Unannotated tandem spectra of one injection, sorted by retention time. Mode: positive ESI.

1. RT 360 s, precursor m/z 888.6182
[184.072]=11
[628.537]=7
[703.562]=25
[756.617]=8
[830.565]=100
[854.592]=7

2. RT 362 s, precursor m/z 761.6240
[184.073]=39
[703.572]=100

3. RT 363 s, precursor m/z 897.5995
[184.074]=18
[637.556]=5
[703.570]=100
[782.640]=6
[800.638]=5

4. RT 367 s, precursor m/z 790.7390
[184.073]=6
[369.351]=100
[404.388]=33
[603.534]=5
[604.537]=7
[605.541]=47
[649.514]=7

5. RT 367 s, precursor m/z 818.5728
[184.073]=11
[264.269]=6
[339.288]=3
[480.305]=3
[558.562]=4
[629.543]=6
[631.550]=4
[633.553]=5
[738.620]=64
[818.567]=100

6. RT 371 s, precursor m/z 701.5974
[264.269]=29
[265.272]=25
[503.500]=14
[520.507]=10
[521.511]=46
[539.520]=7
[683.562]=100
[684.480]=7

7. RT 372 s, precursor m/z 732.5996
[125.000]=9
[184.073]=100
[184.963]=6
[730.202]=13

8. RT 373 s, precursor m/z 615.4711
[149.075]=7
[408.384]=22
[485.412]=100
[597.463]=55
[615.477]=20

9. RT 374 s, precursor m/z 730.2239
[184.073]=100
[185.077]=9

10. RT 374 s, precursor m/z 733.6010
[125.000]=7
[184.073]=100
[185.076]=42
[731.205]=10

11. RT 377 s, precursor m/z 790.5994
[352.285]=5
[605.545]=100
[607.160]=6
[732.550]=17

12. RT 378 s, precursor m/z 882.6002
[184.073]=7
[605.548]=100
[865.575]=13
[882.598]=60

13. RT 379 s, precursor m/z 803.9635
[184.073]=100
[262.253]=40
[264.264]=10
[546.532]=15
[587.538]=10
[605.560]=16
[618.563]=26
[623.542]=11
[745.472]=18
[782.562]=51
[783.572]=54
[783.601]=15
[784.591]=43
[786.551]=9

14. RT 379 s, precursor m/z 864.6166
[184.074]=11
[806.565]=100
[864.610]=20

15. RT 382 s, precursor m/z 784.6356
[125.000]=4
[184.074]=100
[185.076]=44
[186.078]=17
[782.053]=8

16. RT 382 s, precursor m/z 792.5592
[605.549]=18
[606.552]=26
[607.553]=100
[792.561]=36

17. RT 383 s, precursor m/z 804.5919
[184.074]=6
[605.548]=100
[621.479]=31
[745.472]=31

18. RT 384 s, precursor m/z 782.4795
[86.098]=4
[125.000]=10
[184.073]=100
[184.851]=4
[184.963]=8
[496.337]=7
[780.057]=19

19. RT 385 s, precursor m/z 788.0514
[184.072]=24
[185.075]=6
[603.532]=100
[758.559]=4

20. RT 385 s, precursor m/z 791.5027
[605.546]=28
[606.547]=100
[650.517]=30

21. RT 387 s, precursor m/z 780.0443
[184.073]=91
[185.076]=9
[575.506]=10
[597.481]=22
[605.549]=9
[606.556]=7
[721.471]=25
[721.551]=20
[732.543]=4
[733.566]=5
[758.569]=96
[759.570]=100
[760.570]=54
[780.035]=6

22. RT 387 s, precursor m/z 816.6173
[184.073]=14
[631.564]=100
[675.532]=10
[758.567]=95

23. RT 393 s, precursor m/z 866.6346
[184.073]=12
[681.579]=56
[808.581]=100

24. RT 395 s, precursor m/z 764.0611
[184.073]=36
[308.290]=10
[547.528]=9
[548.535]=10
[566.540]=13
[584.556]=30
[601.513]=97
[606.546]=12
[623.501]=100
[706.533]=7
[728.588]=37
[743.538]=9
[746.596]=52
[747.607]=14

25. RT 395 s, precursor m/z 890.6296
[184.073]=3
[548.536]=6
[606.550]=4
[630.615]=29
[648.622]=60
[687.629]=12
[705.579]=25
[705.632]=8
[792.661]=6
[808.662]=3
[810.675]=46
[832.582]=31
[872.637]=9
[890.620]=100

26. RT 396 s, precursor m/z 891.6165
[184.074]=5
[549.543]=5
[631.619]=23
[648.621]=9
[649.630]=52
[688.621]=10
[706.582]=30
[706.638]=8
[793.669]=8
[809.661]=5
[811.679]=48
[833.586]=37
[873.640]=11
[891.629]=100

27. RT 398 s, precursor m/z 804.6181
[184.073]=16
[605.548]=7
[619.563]=45
[746.565]=100

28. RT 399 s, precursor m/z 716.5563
[184.073]=26
[575.500]=43
[716.550]=100

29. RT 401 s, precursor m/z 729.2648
[125.003]=4
[184.074]=100
[264.272]=13
[265.277]=6
[548.536]=24
[549.537]=43
[566.541]=24
[566.574]=9
[567.546]=19
[711.610]=35
[718.564]=28

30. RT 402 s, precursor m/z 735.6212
[125.000]=6
[184.073]=100
[185.076]=37
[733.211]=8

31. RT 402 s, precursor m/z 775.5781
[339.289]=20
[340.291]=17
[385.274]=81
[386.277]=100
[390.276]=49
[391.280]=39
[508.280]=5
[509.281]=6
[634.524]=52
[757.533]=7

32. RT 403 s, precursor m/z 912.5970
[184.074]=12
[718.572]=100
[832.659]=33
[912.599]=26

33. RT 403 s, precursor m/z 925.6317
[613.607]=7
[630.614]=4
[631.620]=20
[649.629]=5
[731.602]=12
[792.667]=6
[793.670]=100
[811.682]=39
[891.637]=60

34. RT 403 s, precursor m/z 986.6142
[184.073]=9
[792.589]=100
[793.677]=13
[986.612]=23

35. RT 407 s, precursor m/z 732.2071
[184.073]=100
[185.075]=9

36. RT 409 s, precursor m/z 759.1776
[184.073]=100
[185.077]=12
[252.269]=5
[264.267]=17
[282.280]=8
[518.524]=4
[548.541]=8
[710.582]=6
[734.560]=9
[756.540]=6
[757.542]=5

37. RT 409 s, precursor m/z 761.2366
[86.098]=4
[125.000]=9
[184.073]=100
[184.963]=4
[185.076]=18
[759.142]=6

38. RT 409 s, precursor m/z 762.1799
[125.000]=7
[184.073]=100
[185.076]=32
[186.077]=6

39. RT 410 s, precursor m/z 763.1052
[125.000]=5
[184.073]=100
[185.076]=33
[186.078]=15

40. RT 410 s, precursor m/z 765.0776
[125.001]=6
[184.073]=100
[185.076]=55
[186.078]=53
[187.081]=12
[188.082]=5
[585.564]=10
[762.150]=5
[762.585]=6

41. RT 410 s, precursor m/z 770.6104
[184.073]=38
[185.075]=5
[262.253]=20
[560.540]=6
[572.538]=39
[590.548]=39
[629.537]=14
[752.599]=100
[760.582]=37
[761.583]=79
[762.588]=67
[763.587]=27
[770.603]=87

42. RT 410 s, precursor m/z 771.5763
[184.073]=25
[262.252]=11
[263.255]=8
[573.540]=29
[590.546]=6
[591.549]=36
[599.496]=6
[723.489]=7
[753.602]=100
[760.579]=56
[761.581]=10
[762.585]=11
[763.587]=10
[764.595]=5

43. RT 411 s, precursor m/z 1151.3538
[184.072]=7
[723.487]=8
[760.581]=90
[761.583]=12
[782.562]=100
[783.561]=6
[1151.355]=30

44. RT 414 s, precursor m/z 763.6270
[184.073]=100
[185.076]=46
[186.078]=35
[187.080]=5
[761.142]=7

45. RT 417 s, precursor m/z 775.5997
[184.074]=20
[264.269]=8
[339.289]=32
[340.293]=21
[384.263]=8
[385.273]=15
[386.278]=19
[390.278]=12
[391.280]=7
[560.540]=26
[578.549]=35
[634.527]=12
[740.601]=100
[758.609]=53

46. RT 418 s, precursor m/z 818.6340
[184.074]=7
[633.578]=100
[677.547]=10
[760.583]=44

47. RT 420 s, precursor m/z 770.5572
[184.073]=18
[262.252]=4
[342.307]=6
[572.538]=6
[590.548]=10
[627.529]=9
[628.532]=13
[629.537]=100
[752.597]=21
[761.579]=4
[762.587]=5

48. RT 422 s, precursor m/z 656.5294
[281.249]=4
[293.228]=5
[311.258]=100
[341.305]=20
[355.285]=12
[385.274]=17
[621.541]=79
[639.496]=18
[639.549]=6
[656.524]=82

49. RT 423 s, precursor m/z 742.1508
[184.074]=12
[264.269]=22
[278.281]=21
[339.299]=11
[363.283]=5
[376.270]=6
[544.546]=15
[562.560]=44
[580.574]=6
[601.513]=43
[627.519]=8
[627.543]=22
[724.604]=100

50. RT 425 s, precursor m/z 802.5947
[388.259]=13
[390.275]=42
[413.304]=100
[415.320]=40
[587.554]=6
[603.535]=19
[605.569]=9
[622.610]=9
[640.624]=9
[661.552]=53
[744.552]=17
[767.621]=25
[784.563]=7
[785.636]=9

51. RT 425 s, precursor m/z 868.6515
[184.073]=12
[683.594]=18
[810.596]=100

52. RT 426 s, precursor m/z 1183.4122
[289.150]=23
[786.598]=16
[937.096]=24
[993.644]=26
[1050.190]=20
[1087.325]=17
[1087.668]=22
[1120.359]=82
[1120.692]=100
[1123.724]=19
[1173.259]=30
[1173.769]=24
[1177.713]=30
[1178.043]=35

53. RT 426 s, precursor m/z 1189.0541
[289.151]=9
[937.109]=10
[1050.193]=11
[1087.332]=8
[1087.670]=8
[1120.353]=43
[1120.693]=31
[1123.731]=8
[1173.255]=13
[1177.708]=10
[1178.042]=8
[1183.380]=100
[1183.715]=95
[1189.057]=8

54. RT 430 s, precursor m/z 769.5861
[341.304]=7
[342.308]=7
[627.531]=10
[628.534]=100

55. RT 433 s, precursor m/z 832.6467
[184.073]=14
[647.593]=15
[774.596]=100
[832.648]=31

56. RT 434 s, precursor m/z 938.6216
[184.073]=10
[744.586]=100
[938.610]=26

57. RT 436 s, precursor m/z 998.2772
[207.037]=2
[221.089]=2
[223.065]=2
[281.048]=7
[341.020]=7
[355.068]=18
[371.100]=17
[429.087]=16
[445.118]=15
[503.107]=9
[519.136]=2
[963.235]=7
[963.260]=5
[998.279]=100

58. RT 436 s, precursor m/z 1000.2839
[281.051]=6
[355.068]=11
[356.067]=3
[371.097]=7
[372.099]=4
[429.088]=5
[430.089]=5
[446.107]=5
[447.116]=6
[504.113]=4
[505.095]=4
[521.144]=3
[965.253]=11
[1000.276]=100

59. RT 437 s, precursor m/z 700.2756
[311.263]=50
[337.272]=7
[339.294]=7
[390.265]=8
[559.499]=100

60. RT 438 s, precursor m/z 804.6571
[184.073]=15
[746.602]=100
[804.649]=21

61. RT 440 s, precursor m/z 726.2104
[265.250]=5
[335.259]=21
[337.272]=20
[339.289]=100
[363.291]=18
[364.260]=4
[388.261]=44
[390.271]=18
[392.290]=12
[462.298]=8
[585.517]=46
[587.536]=6
[683.465]=6
[683.490]=17

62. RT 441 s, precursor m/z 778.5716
[386.276]=4
[389.304]=95
[390.276]=46
[512.311]=9
[637.551]=50
[760.558]=4
[778.566]=100

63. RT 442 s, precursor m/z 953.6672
[184.074]=14
[759.631]=100
[953.660]=18

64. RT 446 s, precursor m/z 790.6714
[125.000]=6
[184.073]=100
[185.076]=53
[186.078]=25
[788.084]=13

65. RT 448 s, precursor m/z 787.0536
[184.073]=100
[185.076]=11
[264.269]=6
[588.570]=10
[606.579]=12
[768.632]=29
[769.641]=6
[787.063]=6

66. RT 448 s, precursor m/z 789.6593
[86.098]=4
[125.000]=10
[184.073]=100
[184.963]=6
[185.076]=38
[525.372]=5
[787.086]=21

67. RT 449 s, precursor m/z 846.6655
[184.074]=5
[661.608]=100
[788.613]=43

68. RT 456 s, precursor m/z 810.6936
[262.253]=7
[263.256]=6
[264.267]=9
[265.272]=7
[612.596]=12
[627.530]=8
[628.600]=5
[629.604]=11
[630.607]=36
[648.616]=6
[751.522]=11
[792.658]=100

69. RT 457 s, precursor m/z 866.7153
[59.063]=2
[184.073]=6
[185.077]=2
[262.050]=2
[264.268]=1
[610.590]=2
[628.596]=7
[646.611]=1
[681.578]=1
[779.572]=1
[790.650]=15
[808.663]=4
[830.638]=1
[866.707]=100

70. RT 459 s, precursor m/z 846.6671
[184.073]=12
[661.608]=64
[788.610]=100

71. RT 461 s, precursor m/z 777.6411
[184.074]=13
[313.274]=33
[314.278]=24
[341.305]=27
[342.307]=27
[579.529]=22
[580.536]=100
[597.546]=5
[598.545]=25

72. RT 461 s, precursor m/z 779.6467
[264.267]=12
[265.270]=7
[387.288]=78
[388.292]=87
[392.290]=41
[393.294]=30
[510.301]=5
[511.299]=6
[580.533]=7
[582.542]=8
[599.593]=9
[617.605]=5
[638.556]=49
[779.646]=100

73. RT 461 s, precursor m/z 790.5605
[184.075]=100
[185.078]=38
[186.078]=17
[605.549]=23
[788.081]=7

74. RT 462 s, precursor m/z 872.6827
[184.074]=7
[687.625]=100
[814.634]=44

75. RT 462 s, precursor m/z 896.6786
[184.074]=7
[425.399]=7
[711.625]=100
[838.626]=80

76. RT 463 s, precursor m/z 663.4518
[327.080]=3
[339.289]=3
[340.295]=7
[341.298]=9
[342.312]=2
[439.200]=13
[495.264]=40
[551.323]=33
[607.387]=39
[628.469]=3
[628.522]=5
[646.539]=6
[646.568]=2
[663.447]=100

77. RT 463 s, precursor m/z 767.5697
[322.314]=2
[361.271]=13
[362.276]=10
[369.337]=3
[378.270]=3
[389.295]=4
[390.311]=3
[406.305]=12
[407.315]=6
[485.283]=3
[626.537]=13
[626.568]=2
[709.555]=2
[767.573]=100

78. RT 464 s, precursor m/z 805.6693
[184.074]=25
[264.268]=5
[414.309]=4
[590.584]=6
[602.583]=10
[604.594]=5
[608.583]=5
[620.595]=8
[625.612]=4
[626.604]=14
[747.609]=13
[787.658]=8
[788.655]=12
[805.666]=100

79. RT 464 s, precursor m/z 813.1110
[184.074]=100
[614.589]=7
[632.608]=14
[650.631]=9
[794.650]=14

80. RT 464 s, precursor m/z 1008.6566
[184.073]=11
[813.678]=9
[814.669]=100
[1008.667]=35

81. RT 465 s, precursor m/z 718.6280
[100.114]=20
[184.075]=52
[326.277]=5
[339.284]=9
[340.291]=6
[341.294]=6
[577.522]=100
[603.538]=16
[718.638]=45

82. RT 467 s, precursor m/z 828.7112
[264.270]=8
[265.273]=7
[618.608]=5
[628.601]=5
[629.604]=9
[630.608]=29
[646.612]=5
[647.616]=10
[648.619]=38
[666.635]=14
[768.517]=5
[810.670]=100

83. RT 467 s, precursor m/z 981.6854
[184.074]=13
[787.666]=100
[981.690]=20

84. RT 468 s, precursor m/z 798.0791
[262.253]=19
[263.255]=12
[389.307]=5
[599.594]=13
[616.602]=7
[617.600]=46
[657.580]=5
[779.654]=100
[780.664]=6

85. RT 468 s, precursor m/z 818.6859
[264.268]=6
[265.271]=4
[591.586]=5
[602.584]=5
[603.588]=26
[620.591]=6
[621.597]=32
[639.604]=5
[783.648]=100
[801.659]=45
[818.685]=8

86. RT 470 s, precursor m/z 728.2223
[339.289]=100
[390.276]=50
[462.300]=6
[587.538]=40

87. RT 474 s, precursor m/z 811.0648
[252.268]=6
[264.268]=41
[282.279]=8
[600.604]=6
[612.604]=35
[614.619]=7
[630.612]=88
[631.620]=9
[648.625]=11
[792.662]=100
[793.667]=18

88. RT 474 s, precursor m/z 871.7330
[184.073]=17
[766.653]=5
[813.679]=100
[871.734]=28

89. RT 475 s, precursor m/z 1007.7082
[184.073]=13
[813.681]=100
[1007.704]=20

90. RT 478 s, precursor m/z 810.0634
[264.269]=23
[612.606]=18
[630.615]=53
[648.628]=8
[792.666]=100

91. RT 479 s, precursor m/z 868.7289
[59.063]=4
[184.073]=1
[264.268]=3
[612.604]=3
[630.614]=13
[648.625]=2
[792.666]=29
[810.677]=8
[868.728]=100

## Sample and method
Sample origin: Mus musculus
Sample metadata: strain: BL6 (C57BL/6J); material: sciatic nerve; method: QTOF positive mode; treatment: control diet; time: 36 weeks of age; genotype: wild type
Project: Metabolomics Workbench ST000780 - GNPS - High fat diet and sciatic nerves functions
Tags: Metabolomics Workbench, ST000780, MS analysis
